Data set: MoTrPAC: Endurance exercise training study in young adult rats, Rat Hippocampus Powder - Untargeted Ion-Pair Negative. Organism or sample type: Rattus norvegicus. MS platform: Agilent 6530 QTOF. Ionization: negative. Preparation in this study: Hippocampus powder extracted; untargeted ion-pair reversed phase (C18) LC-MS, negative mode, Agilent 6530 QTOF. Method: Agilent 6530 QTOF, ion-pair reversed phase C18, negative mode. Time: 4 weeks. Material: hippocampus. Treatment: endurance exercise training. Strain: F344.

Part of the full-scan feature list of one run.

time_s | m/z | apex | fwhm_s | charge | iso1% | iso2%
799 | 563.026 | 1.7e3 | 48 | - | - | -
799 | 545.027 | 1.5e3 | 15 | - | - | -
799 | 577.034 | 1.5e3 | 18 | - | - | -
799 | 895.045 | 1.5e3 | 16 | - | - | -
799 | 955.044 | 1.5e3 | 14 | - | - | -
799 | 921.040 | 1.3e3 | 16 | - | - | -
799 | 670.029 | 1.2e3 | 8 | - | - | -
799 | 754.052 | 1.1e3 | 7 | - | - | -
800 | 811.043 | 2.5e3 | 18 | - | - | -
800 | 673.045 | 2.2e3 | 9 | - | - | -
800 | 887.050 | 2.0e3 | 16 | - | - | -
800 | 617.034 | 1.7e3 | 10 | - | - | -
800 | 603.030 | 1.7e3 | 18 | - | - | -
800 | 915.062 | 1.6e3 | 8 | - | - | -
800 | 555.015 | 1.5e3 | 6 | - | - | -
800 | 554.010 | 1.5e3 | 23 | - | - | -
800 | 646.042 | 1.4e3 | 7 | - | - | -
800 | 676.032 | 1.3e3 | 9 | - | - | -
800 | 937.052 | 1.3e3 | 15 | - | - | -
800 | 549.020 | 1.3e3 | 29 | - | - | -
800 | 917.049 | 1.2e3 | 21 | - | - | -
800 | 852.063 | 1.2e3 | 4 | - | - | -
801 | 551.031 | 2.3e3 | 65 | - | - | -
801 | 829.044 | 2.3e3 | 23 | - | - | -
801 | 653.036 | 1.9e3 | 26 | - | - | -
801 | 901.061 | 1.8e3 | 9 | - | - | -
801 | 674.040 | 1.7e3 | 13 | - | - | -
801 | 648.039 | 1.6e3 | 28 | - | - | -
801 | 589.029 | 1.5e3 | 33 | - | - | -
801 | 862.050 | 1.2e3 | 19 | - | - | -
802 | 597.028 | 2.4e3 | 20 | - | - | -
802 | 659.035 | 2.3e3 | 44 | - | - | -
802 | 691.045 | 2.2e3 | 16 | - | - | -
802 | 623.025 | 2.1e3 | 31 | - | - | -
802 | 472.004 | 1.9e3 | 20 | - | - | -
802 | 599.021 | 1.9e3 | 26 | - | - | -
802 | 720.049 | 1.4e3 | 10 | - | - | -
802 | 984.998 | 1.2e3 | 10 | - | - | -
802 | 732.041 | 1.2e3 | 7 | - | - | -
802 | 513.995 | 1.2e3 | 30 | - | - | -
803 | 619.028 | 2.7e3 | 22 | - | - | -
803 | 753.049 | 2.3e3 | 14 | - | - | -
803 | 873.049 | 2.3e3 | 24 | - | - | -
803 | 813.042 | 2.2e3 | 24 | - | - | -
803 | 859.053 | 2.0e3 | 43 | - | - | -
803 | 635.024 | 2.0e3 | 49 | - | - | -
803 | 625.029 | 2.0e3 | 22 | - | - | -
803 | 893.053 | 1.9e3 | 18 | - | - | -
803 | 607.026 | 1.8e3 | 35 | - | - | -
803 | 531.022 | 1.1e3 | 19 | - | - | -
804 | 781.040 | 2.5e3 | 51 | - | - | -
804 | 643.042 | 2.0e3 | 20 | - | - | -
804 | 698.035 | 1.9e3 | 14 | - | - | -
804 | 585.027 | 1.7e3 | 22 | - | - | -
804 | 666.042 | 1.7e3 | 25 | - | - | -
804 | 569.027 | 1.7e3 | 33 | - | - | -
804 | 579.020 | 1.6e3 | 19 | - | - | -
804 | 724.038 | 1.5e3 | 18 | - | - | -
804 | 768.039 | 1.4e3 | 17 | - | - | -
804 | 644.037 | 1.4e3 | 21 | - | - | -
804 | 943.061 | 1.4e3 | 44 | 1 | 60 | -
804 | 949.044 | 1.3e3 | 18 | - | - | -
804 | 640.042 | 1.2e3 | 29 | - | - | -
804 | 143.992 | 1.2e3 | 12 | - | - | -
804 | 654.035 | 1.1e3 | 18 | - | - | -
804 | 959.052 | 1.1e3 | 24 | - | - | -
804 | 618.021 | 1.1e3 | 5 | - | - | -
805 | 739.048 | 3.5e3 | 7 | - | - | -
805 | 737.040 | 2.9e3 | 46 | - | - | -
805 | 767.047 | 2.8e3 | 14 | - | - | -
805 | 639.028 | 2.8e3 | 10 | - | - | -
805 | 677.035 | 2.7e3 | 37 | - | - | -
805 | 679.041 | 2.7e3 | 12 | - | - | -
805 | 661.036 | 2.5e3 | 37 | - | - | -
805 | 781.050 | 2.3e3 | 9 | - | - | -
805 | 583.031 | 2.3e3 | 32 | - | - | -
805 | 699.038 | 2.2e3 | 41 | - | - | -
805 | 627.024 | 2.2e3 | 30 | - | - | -
805 | 631.024 | 2.0e3 | 27 | - | - | -
805 | 605.025 | 1.9e3 | 16 | - | - | -
805 | 764.042 | 1.9e3 | 22 | - | - | -
805 | 611.030 | 1.9e3 | 44 | - | - | -
805 | 449.151 | 1.8e3 | 5 | - | - | -
805 | 692.043 | 1.8e3 | 25 | - | - | -
805 | 905.056 | 1.8e3 | 31 | - | - | -
805 | 746.038 | 1.7e3 | 13 | - | - | -
805 | 903.050 | 1.6e3 | 22 | - | - | -
805 | 929.056 | 1.5e3 | 11 | - | - | -
805 | 567.016 | 1.5e3 | 26 | - | - | -
805 | 660.037 | 1.4e3 | 19 | - | - | -
805 | 559.027 | 1.4e3 | 14 | - | - | -
805 | 537.019 | 1.4e3 | 27 | - | - | -
805 | 688.053 | 1.3e3 | 15 | - | - | -
805 | 939.055 | 1.3e3 | 17 | - | - | -
805 | 951.067 | 1.1e3 | 13 | 1 | 66 | -
806 | 773.050 | 3.1e3 | 15 | - | - | -
806 | 827.047 | 2.8e3 | 51 | 1 | 64 | -
806 | 795.034 | 2.5e3 | 9 | - | - | -
806 | 627.034 | 2.2e3 | 46 | - | - | -
806 | 458.239 | 2.1e3 | 8 | - | - | -
806 | 883.058 | 2.1e3 | 35 | 1 | 62 | -
806 | 722.048 | 2.0e3 | 24 | - | - | -
806 | 667.037 | 1.9e3 | 10 | - | - | -
806 | 575.030 | 1.5e3 | 17 | - | - | -
806 | 617.027 | 1.5e3 | 5 | - | - | -
806 | 814.047 | 1.4e3 | 15 | - | - | -
806 | 812.053 | 1.4e3 | 9 | - | - | -
806 | 702.035 | 1.3e3 | 14 | - | - | -
806 | 519.019 | 1.2e3 | 7 | - | - | -
806 | 864.052 | 1.2e3 | 9 | - | - | -
806 | 824.056 | 1.2e3 | 13 | - | - | -
806 | 967.057 | 1.2e3 | 18 | - | - | -
806 | 600.026 | 1.1e3 | 14 | - | - | -
806 | 890.059 | 1.1e3 | 6 | - | - | -
807 | 555.353 | 3.6e3 | 7 | - | - | -
807 | 759.042 | 3.4e3 | 38 | 1 | 50 | -
807 | 755.044 | 3.2e3 | 32 | - | - | -
807 | 741.040 | 3.0e3 | 43 | - | - | -
807 | 675.039 | 2.8e3 | 27 | - | - | -
807 | 753.038 | 2.7e3 | 19 | - | - | -
807 | 869.060 | 2.5e3 | 30 | - | - | -
807 | 655.030 | 2.5e3 | 50 | - | - | -
807 | 837.049 | 2.4e3 | 17 | - | - | -
807 | 807.042 | 2.4e3 | 14 | - | - | -
807 | 687.037 | 2.3e3 | 32 | - | - | -
807 | 641.034 | 2.1e3 | 52 | - | - | -
807 | 895.061 | 2.0e3 | 22 | - | - | -
807 | 893.067 | 1.8e3 | 8 | - | - | -
807 | 776.052 | 1.8e3 | 15 | - | - | -
807 | 903.063 | 1.8e3 | 18 | - | - | -
807 | 800.046 | 1.7e3 | 7 | - | - | -
807 | 784.055 | 1.6e3 | 9 | - | - | -
807 | 718.043 | 1.6e3 | 11 | - | - | -
807 | 656.045 | 1.4e3 | 17 | - | - | -
807 | 872.068 | 1.4e3 | 7 | - | - | -
807 | 951.052 | 1.2e3 | 12 | - | - | -
808 | 739.039 | 3.0e3 | 33 | - | - | -
808 | 651.032 | 3.0e3 | 46 | - | - | -
808 | 831.054 | 2.8e3 | 29 | - | - | -
808 | 749.044 | 2.6e3 | 17 | - | - | -
808 | 647.032 | 2.6e3 | 51 | - | - | -
808 | 663.030 | 2.5e3 | 52 | - | - | -
808 | 849.055 | 2.5e3 | 26 | 1 | 46 | -
808 | 843.052 | 2.3e3 | 24 | 1 | 81 | -
808 | 857.051 | 2.2e3 | 29 | - | - | -
808 | 875.059 | 2.0e3 | 43 | - | - | -
808 | 917.064 | 1.9e3 | 18 | 1 | 47 | 88
808 | 629.036 | 1.9e3 | 20 | - | - | -
808 | 609.030 | 1.7e3 | 14 | - | - | -
808 | 909.058 | 1.6e3 | 20 | - | - | -
808 | 511.019 | 1.6e3 | 73 | - | - | -
808 | 736.039 | 1.6e3 | 9 | - | - | -
808 | 786.062 | 1.5e3 | 6 | - | - | -
808 | 674.053 | 1.5e3 | 10 | - | - | -
808 | 690.041 | 1.4e3 | 11 | - | - | -
808 | 654.043 | 1.4e3 | 6 | - | - | -
808 | 620.038 | 1.3e3 | 10 | - | - | -
808 | 684.044 | 1.3e3 | 8 | - | - | -
808 | 553.016 | 1.1e3 | 11 | - | - | -
809 | 777.041 | 3.2e3 | 48 | - | - | -
809 | 661.032 | 3.1e3 | 16 | - | - | -
809 | 779.046 | 2.9e3 | 38 | - | - | -
809 | 681.031 | 2.5e3 | 26 | 1 | 48 | -
809 | 657.037 | 2.4e3 | 38 | 1 | 68 | -
809 | 837.059 | 2.4e3 | 12 | - | - | -
809 | 847.057 | 2.4e3 | 45 | - | - | -
809 | 867.056 | 2.3e3 | 25 | - | - | -
809 | 685.031 | 2.1e3 | 25 | - | - | -
809 | 887.049 | 2.1e3 | 8 | - | - | -
809 | 911.056 | 1.8e3 | 31 | - | - | -
809 | 907.061 | 1.7e3 | 27 | - | - | -
809 | 897.059 | 1.7e3 | 34 | - | - | -
809 | 927.068 | 1.6e3 | 15 | - | - | -
809 | 646.030 | 1.4e3 | 13 | - | - | -
809 | 896.075 | 1.4e3 | 12 | - | - | -
809 | 557.010 | 1.4e3 | 13 | - | - | -
809 | 870.043 | 1.3e3 | 11 | - | - | -
809 | 626.035 | 1.2e3 | 26 | - | - | -
810 | 805.046 | 3.1e3 | 51 | - | - | -
810 | 703.039 | 2.7e3 | 35 | 1 | 63 | -
810 | 717.039 | 2.6e3 | 32 | - | - | -
810 | 629.027 | 2.5e3 | 28 | 1 | 58 | -
810 | 863.048 | 1.9e3 | 11 | - | - | -
810 | 571.016 | 1.5e3 | 30 | - | - | -
810 | 537.012 | 1.4e3 | 11 | - | - | -
810 | 982.035 | 1.3e3 | 12 | - | - | -
810 | 973.062 | 1.1e3 | 15 | - | - | -
811 | 733.038 | 3.5e3 | 39 | - | - | -
811 | 743.042 | 2.8e3 | 55 | - | - | -
811 | 885.059 | 2.2e3 | 45 | - | - | -
811 | 652.035 | 1.7e3 | 28 | - | - | -
811 | 678.030 | 1.7e3 | 17 | - | - | -
811 | 700.040 | 1.5e3 | 16 | - | - | -
811 | 836.050 | 1.5e3 | 11 | - | - | -
811 | 870.055 | 1.5e3 | 10 | - | - | -
811 | 642.043 | 1.4e3 | 35 | - | - | -
811 | 559.019 | 1.4e3 | 23 | - | - | -
811 | 610.048 | 1.2e3 | 7 | - | - | -
811 | 616.034 | 1.1e3 | 23 | - | - | -
812 | 693.043 | 2.9e3 | 29 | - | - | -
812 | 707.041 | 2.9e3 | 29 | - | - | -
812 | 801.045 | 2.8e3 | 20 | - | - | -
812 | 721.038 | 2.7e3 | 51 | 1 | 68 | 93
812 | 833.052 | 2.7e3 | 34 | - | - | -
812 | 316.921 | 2.7e3 | 32 | - | - | -
812 | 763.040 | 2.6e3 | 42 | 1 | 55 | -
812 | 851.055 | 2.6e3 | 38 | - | - | -
812 | 613.029 | 2.1e3 | 34 | - | - | -
812 | 603.016 | 1.8e3 | 35 | - | - | -
812 | 796.047 | 1.7e3 | 23 | - | - | -
812 | 798.050 | 1.5e3 | 12 | - | - | -
812 | 660.048 | 1.5e3 | 10 | - | - | -
812 | 714.036 | 1.4e3 | 5 | - | - | -
812 | 732.052 | 1.4e3 | 7 | - | - | -
812 | 876.055 | 1.3e3 | 22 | - | - | -
812 | 612.029 | 1.2e3 | 17 | - | - | -
812 | 523.006 | 1.1e3 | 11 | - | - | -
813 | 675.025 | 3.4e3 | 6 | - | - | -
813 | 809.048 | 3.1e3 | 37 | 1 | 57 | -
813 | 695.033 | 3.0e3 | 32 | - | - | -
813 | 787.046 | 2.9e3 | 22 | 1 | 54 | -
813 | 711.037 | 2.9e3 | 31 | - | - | -
813 | 825.049 | 2.5e3 | 44 | - | - | -
813 | 667.024 | 2.3e3 | 26 | - | - | -
813 | 881.055 | 2.0e3 | 47 | - | - | -
813 | 818.043 | 1.8e3 | 11 | - | - | -
813 | 754.043 | 1.7e3 | 13 | - | - | -
813 | 664.029 | 1.6e3 | 27 | - | - | -
813 | 676.040 | 1.6e3 | 33 | - | - | -
813 | 575.022 | 1.3e3 | 10 | - | - | -
814 | 697.041 | 3.1e3 | 36 | - | - | -
814 | 593.019 | 2.1e3 | 8 | - | - | -
814 | 873.064 | 2.0e3 | 5 | - | - | -
814 | 877.057 | 2.0e3 | 25 | 1 | 54 | -
814 | 863.059 | 2.0e3 | 41 | - | - | -
814 | 615.020 | 2.0e3 | 7 | 1 | 57 | -
814 | 850.049 | 1.4e3 | 6 | - | - | -
814 | 565.019 | 1.4e3 | 13 | - | - | -
814 | 985.000 | 1.2e3 | 7 | - | - | -
815 | 447.135 | 3.4e3 | 9 | - | - | -
815 | 713.035 | 3.0e3 | 51 | - | - | -
815 | 729.037 | 2.9e3 | 33 | - | - | -
815 | 821.047 | 2.6e3 | 35 | 1 | 67 | -
815 | 853.052 | 2.5e3 | 32 | 1 | 76 | 106
815 | 841.050 | 2.5e3 | 38 | - | - | -
815 | 619.022 | 2.2e3 | 16 | - | - | -
815 | 799.041 | 2.2e3 | 6 | - | - | -
815 | 871.050 | 2.0e3 | 31 | - | - | -
815 | 724.052 | 1.9e3 | 20 | - | - | -
815 | 889.050 | 1.8e3 | 14 | - | - | -
815 | 901.058 | 1.7e3 | 15 | - | - | -
815 | 646.038 | 1.7e3 | 7 | - | - | -
815 | 844.054 | 1.6e3 | 17 | - | - | -
815 | 573.019 | 1.6e3 | 24 | - | - | -
815 | 923.055 | 1.5e3 | 33 | 1 | 68 | -
815 | 694.036 | 1.5e3 | 36 | - | - | -
815 | 915.063 | 1.5e3 | 9 | 1 | 71 | -
815 | 935.061 | 1.5e3 | 20 | - | - | -
815 | 390.000 | 1.5e3 | 25 | - | - | -
815 | 583.017 | 1.4e3 | 12 | - | - | -
815 | 882.048 | 1.3e3 | 7 | - | - | -
815 | 832.058 | 1.3e3 | 12 | - | - | -
815 | 939.048 | 1.3e3 | 22 | - | - | -
815 | 985.046 | 1.3e3 | 9 | - | - | -
815 | 596.019 | 1.2e3 | 5 | - | - | -
815 | 510.129 | 1.1e3 | 6 | - | - | -
816 | 669.025 | 3.3e3 | 31 | - | - | -
816 | 745.037 | 3.2e3 | 41 | - | - | -
816 | 783.047 | 3.0e3 | 14 | - | - | -
816 | 815.050 | 2.6e3 | 32 | - | - | -
816 | 705.039 | 2.6e3 | 38 | - | - | -
816 | 803.056 | 2.6e3 | 14 | - | - | -
816 | 687.027 | 2.6e3 | 23 | - | - | -
816 | 689.035 | 2.5e3 | 51 | - | - | -
816 | 673.025 | 2.2e3 | 26 | - | - | -
816 | 712.044 | 2.2e3 | 41 | - | - | -
816 | 842.042 | 2.1e3 | 25 | - | - | -
816 | 744.044 | 1.8e3 | 21 | - | - | -
816 | 716.044 | 1.8e3 | 32 | - | - | -
816 | 814.064 | 1.8e3 | 13 | - | - | -
816 | 680.043 | 1.6e3 | 24 | - | - | -
816 | 933.057 | 1.4e3 | 7 | - | - | -
816 | 921.070 | 1.4e3 | 23 | - | - | -
816 | 904.062 | 1.3e3 | 16 | - | - | -
817 | 791.046 | 3.2e3 | 49 | 1 | 74 | -
817 | 785.050 | 3.2e3 | 26 | - | - | -
817 | 803.046 | 3.1e3 | 41 | - | - | -
817 | 795.046 | 3.0e3 | 28 | - | - | -
817 | 701.032 | 3.0e3 | 44 | - | - | -
817 | 823.047 | 3.0e3 | 48 | 1 | 57 | -
817 | 769.046 | 2.8e3 | 37 | - | - | -
817 | 797.044 | 2.8e3 | 36 | - | - | -
817 | 767.049 | 2.8e3 | 23 | - | - | -
817 | 735.043 | 2.6e3 | 54 | - | - | -
817 | 645.033 | 2.5e3 | 47 | - | - | -
817 | 813.047 | 2.4e3 | 23 | - | - | -
817 | 637.027 | 2.4e3 | 48 | - | - | -
817 | 839.049 | 2.4e3 | 34 | - | - | -
817 | 601.026 | 2.2e3 | 51 | - | - | -
817 | 798.059 | 2.2e3 | 10 | - | - | -
817 | 865.055 | 2.2e3 | 10 | - | - | -
817 | 734.049 | 2.2e3 | 31 | - | - | -
817 | 699.024 | 2.1e3 | 23 | - | - | -
817 | 702.047 | 2.0e3 | 19 | - | - | -
817 | 899.060 | 1.9e3 | 32 | - | - | -
817 | 718.037 | 1.9e3 | 8 | - | - | -
817 | 756.048 | 1.9e3 | 30 | - | - | -
817 | 818.060 | 1.7e3 | 23 | - | - | -
817 | 874.056 | 1.6e3 | 18 | - | - | -
817 | 925.073 | 1.6e3 | 6 | 1 | 73 | -
817 | 730.030 | 1.6e3 | 18 | - | - | -
817 | 750.048 | 1.5e3 | 35 | - | - | -
817 | 617.086 | 1.5e3 | 6 | - | - | -
817 | 648.029 | 1.4e3 | 11 | - | - | -
817 | 939.065 | 1.3e3 | 13 | - | - | -
817 | 969.071 | 1.2e3 | 16 | - | - | -
818 | 448.173 | 4.4e3 | 7 | - | - | -
818 | 757.043 | 4.0e3 | 36 | 1 | 59 | -
818 | 725.039 | 3.3e3 | 43 | - | - | -
818 | 807.047 | 3.1e3 | 22 | - | - | -
818 | 709.037 | 3.0e3 | 56 | - | - | -
818 | 683.030 | 3.0e3 | 35 | - | - | -
818 | 723.032 | 2.7e3 | 9 | - | - | -
818 | 781.052 | 2.6e3 | 10 | - | - | -
818 | 681.024 | 2.6e3 | 19 | 1 | 58 | -
818 | 811.052 | 2.5e3 | 32 | - | - | -
818 | 845.054 | 2.4e3 | 44 | - | - | -
818 | 649.021 | 2.2e3 | 25 | 1 | 63 | -
818 | 643.030 | 2.2e3 | 31 | - | - | -
818 | 605.009 | 2.0e3 | 9 | - | - | -
818 | 742.050 | 2.0e3 | 21 | - | - | -
818 | 891.058 | 1.8e3 | 34 | 1 | 81 | 89
818 | 921.050 | 1.7e3 | 9 | - | - | -
818 | 692.055 | 1.7e3 | 7 | - | - | -
818 | 613.021 | 1.5e3 | 17 | - | - | -
818 | 628.035 | 1.2e3 | 23 | - | - | -
818 | 636.032 | 1.2e3 | 8 | - | - | -
819 | 765.043 | 3.4e3 | 38 | - | - | -
819 | 747.043 | 3.4e3 | 41 | 1 | 56 | -
819 | 771.048 | 3.2e3 | 36 | - | - | -
819 | 751.034 | 3.1e3 | 26 | 1 | 62 | -
819 | 773.044 | 3.0e3 | 27 | 1 | 73 | 110
819 | 486.876 | 2.7e3 | 46 | - | - | -
819 | 691.035 | 2.7e3 | 53 | - | - | -
819 | 829.054 | 2.5e3 | 30 | 1 | 74 | -
819 | 705.026 | 2.5e3 | 25 | - | - | -
819 | 445.200 | 2.5e3 | 6 | - | - | -
819 | 675.035 | 2.4e3 | 7 | - | - | -
819 | 639.026 | 2.1e3 | 13 | - | - | -
819 | 735.035 | 2.1e3 | 8 | - | - | -
819 | 625.022 | 1.9e3 | 21 | 1 | 59 | -
819 | 856.058 | 1.9e3 | 37 | - | - | -
819 | 861.062 | 1.8e3 | 12 | - | - | -
819 | 826.055 | 1.5e3 | 7 | - | - | -
819 | 852.064 | 1.4e3 | 26 | - | - | -
819 | 672.028 | 1.4e3 | 4 | - | - | -
819 | 914.068 | 1.3e3 | 23 | - | - | -
819 | 670.043 | 1.3e3 | 31 | - | - | -
819 | 545.016 | 1.3e3 | 5 | - | - | -
820 | 277.181 | 4.9e3 | 7 | - | - | -
820 | 801.051 | 3.0e3 | 20 | 1 | 78 | -
820 | 761.044 | 2.9e3 | 49 | 1 | 66 | -
820 | 359.184 | 2.8e3 | 6 | - | - | -
820 | 665.034 | 2.8e3 | 41 | 1 | 47 | -
820 | 835.052 | 2.8e3 | 49 | 1 | 67 | 90
820 | 819.054 | 2.6e3 | 38 | 1 | 71 | -
820 | 708.047 | 2.2e3 | 21 | - | - | -
820 | 724.045 | 2.0e3 | 21 | - | - | -
820 | 879.059 | 2.0e3 | 21 | - | - | -
820 | 840.057 | 1.9e3 | 37 | - | - | -
820 | 587.017 | 1.8e3 | 10 | - | - | -
820 | 887.063 | 1.6e3 | 32 | 1 | 71 | -
820 | 664.042 | 1.6e3 | 10 | - | - | -
820 | 842.059 | 1.6e3 | 21 | - | - | -
820 | 886.061 | 1.4e3 | 20 | - | - | -
820 | 918.066 | 1.3e3 | 24 | - | - | -
820 | 912.065 | 1.3e3 | 36 | - | - | -
820 | 656.041 | 1.2e3 | 8 | - | - | -
821 | 362.158 | 4.7e3 | 6 | 1 | 26 | -
821 | 715.038 | 3.9e3 | 37 | - | - | -
821 | 799.051 | 2.7e3 | 19 | - | - | -
821 | 753.045 | 2.6e3 | 18 | 1 | 72 | -
821 | 853.062 | 2.3e3 | 14 | - | - | -
821 | 657.025 | 2.1e3 | 16 | - | - | -
821 | 742.041 | 2.0e3 | 32 | - | - | -
821 | 732.039 | 1.9e3 | 16 | - | - | -
821 | 671.029 | 1.9e3 | 24 | - | - | -
821 | 848.067 | 1.9e3 | 8 | - | - | -
821 | 850.065 | 1.8e3 | 14 | - | - | -
821 | 780.049 | 1.7e3 | 15 | - | - | -
821 | 444.161 | 1.5e3 | 7 | - | - | -
821 | 381.166 | 1.5e3 | 6 | - | - | -
821 | 399.323 | 1.4e3 | 18 | - | - | -
821 | 430.291 | 1.3e3 | 8 | - | - | -
821 | 646.029 | 1.2e3 | 8 | - | - | -
821 | 906.064 | 1.2e3 | 35 | - | - | -
821 | 957.064 | 1.1e3 | 11 | - | - | -
822 | 793.045 | 3.0e3 | 25 | 1 | 58 | -
822 | 766.052 | 2.4e3 | 28 | - | - | -
822 | 730.048 | 1.9e3 | 23 | - | - | -
